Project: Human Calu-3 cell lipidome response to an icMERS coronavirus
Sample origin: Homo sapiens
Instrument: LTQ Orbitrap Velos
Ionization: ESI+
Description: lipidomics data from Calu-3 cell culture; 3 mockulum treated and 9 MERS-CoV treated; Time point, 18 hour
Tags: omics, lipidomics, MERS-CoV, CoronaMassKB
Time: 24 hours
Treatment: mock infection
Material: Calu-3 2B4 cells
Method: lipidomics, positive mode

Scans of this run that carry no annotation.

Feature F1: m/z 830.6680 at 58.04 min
[184.001, 40], [185.010, 3], [465.437, 3], [490.436, 3], [535.356, 3], [606.882, 4], [629.863, 5], [630.813, 3], [631.762, 61], [645.709, 75], [647.670, 10], [661.668, 7], [668.807, 7], [689.693, 15], [707.680, 4], [732.796, 3], [743.535, 5], [748.657, 10], [757.695, 3], [769.344, 4], [770.682, 9], [771.718, 100], [772.735, 20], [787.528, 9], [794.812, 5], [795.833, 3], [812.815, 27], [813.701, 5]

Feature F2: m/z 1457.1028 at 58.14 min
[339.282, 14], [340.257, 5], [390.285, 50], [391.278, 16], [392.361, 2], [393.288, 2], [462.387, 3], [563.679, 2], [564.678, 2], [587.603, 16], [588.574, 11], [613.688, 1], [703.604, 2], [704.685, 3], [705.640, 1], [710.593, 5], [711.619, 4], [728.577, 100], [729.590, 89], [752.584, 4], [753.618, 6], [754.620, 5], [755.636, 2], [976.019, 2], [976.889, 18], [977.849, 33], [1316.116, 2]

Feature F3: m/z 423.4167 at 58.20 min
[95.074, 1], [97.057, 2], [109.025, 1], [111.059, 2], [123.035, 1], [125.036, 2], [135.036, 1], [139.051, 1], [149.052, 1], [153.075, 1], [163.083, 1], [167.117, 1], [177.107, 1], [181.105, 1], [195.132, 1], [205.183, 1], [209.134, 1], [223.178, 2], [237.198, 1], [251.234, 1], [265.239, 1], [331.360, 5], [333.350, 3], [349.389, 13], [351.321, 4], [367.360, 1], [369.406, 100], [405.373, 1]

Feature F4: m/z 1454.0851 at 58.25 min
[294.369, 1], [339.305, 3], [361.295, 8], [364.292, 10], [392.347, 31], [484.386, 2], [561.610, 5], [611.641, 9], [684.619, 1], [702.022, 4], [702.656, 30], [726.709, 1], [734.593, 4], [750.660, 2], [752.596, 100], [952.898, 16], [974.831, 15], [1002.995, 1]

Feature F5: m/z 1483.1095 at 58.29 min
[720.634, 86], [721.637, 100], [722.778, 4], [734.676, 22], [735.690, 20], [736.688, 13], [737.731, 4], [746.681, 6], [747.711, 11], [748.607, 17], [749.744, 9], [753.531, 6], [755.677, 3], [761.745, 5], [762.596, 65], [763.638, 93], [776.665, 11], [777.760, 17], [903.752, 4], [904.777, 4], [918.638, 6], [919.763, 3], [920.637, 5], [931.690, 5], [945.688, 9], [946.762, 14], [1424.023, 13], [1465.132, 3]

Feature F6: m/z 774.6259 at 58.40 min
[184.048, 44], [185.015, 9], [186.048, 2], [414.337, 8], [463.307, 2], [481.336, 4], [633.658, 15], [651.679, 7], [731.622, 100]

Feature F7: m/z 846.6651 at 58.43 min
[183.953, 36], [283.191, 4], [309.275, 3], [552.466, 2], [580.518, 2], [659.641, 3], [660.766, 6], [661.664, 40], [662.649, 2], [663.698, 5], [684.729, 1], [705.632, 13], [723.402, 1], [748.672, 1], [786.569, 19], [787.592, 100], [788.640, 61], [810.835, 1], [828.528, 6], [829.489, 1], [846.663, 57]

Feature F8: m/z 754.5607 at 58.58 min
[295.364, 2], [361.360, 10], [362.368, 17], [363.369, 10], [365.368, 2], [390.372, 7], [392.375, 45], [393.374, 63], [394.358, 33], [416.377, 3], [418.370, 3], [613.670, 100], [629.672, 2], [630.686, 1], [695.624, 4], [735.674, 5], [736.679, 19]

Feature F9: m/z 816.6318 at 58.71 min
[183.937, 100], [184.972, 28], [185.973, 10], [369.259, 1], [505.384, 2], [551.409, 2], [552.432, 1], [633.620, 1], [675.463, 2], [693.504, 2], [756.899, 2], [757.584, 13], [773.505, 6]

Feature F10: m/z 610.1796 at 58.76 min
[147.065, 7], [149.045, 12], [207.032, 1], [221.084, 34], [225.042, 2], [239.095, 7], [266.998, 15], [281.050, 22], [285.009, 17], [299.061, 11], [326.965, 4], [339.037, 1], [341.017, 1], [344.976, 3], [355.069, 100], [400.983, 16], [415.036, 11], [418.994, 3], [489.054, 2]

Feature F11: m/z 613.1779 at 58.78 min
[147.065, 12], [149.045, 23], [221.084, 36], [222.085, 26], [223.080, 25], [239.094, 8], [266.999, 13], [267.999, 14], [268.996, 15], [281.050, 18], [282.051, 20], [283.048, 18], [284.048, 12], [285.009, 14], [286.009, 15], [287.007, 15], [288.006, 9], [300.061, 9], [301.058, 8], [355.069, 42], [356.070, 84], [357.067, 92], [358.067, 100], [401.984, 9], [402.982, 17], [403.982, 20], [417.033, 8], [418.034, 13]

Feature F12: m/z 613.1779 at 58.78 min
[221.085, 3], [222.027, 4], [223.100, 4], [224.025, 2], [267.060, 2], [268.054, 2], [269.057, 2], [270.076, 1], [281.071, 6], [282.166, 5], [283.017, 6], [284.003, 4], [300.089, 1], [355.084, 39], [356.091, 79], [357.080, 98], [358.068, 100], [359.133, 2], [371.073, 2], [372.095, 4], [373.112, 4], [374.209, 8], [417.155, 2], [418.067, 2], [492.238, 2], [580.159, 15], [594.608, 2], [596.071, 8]
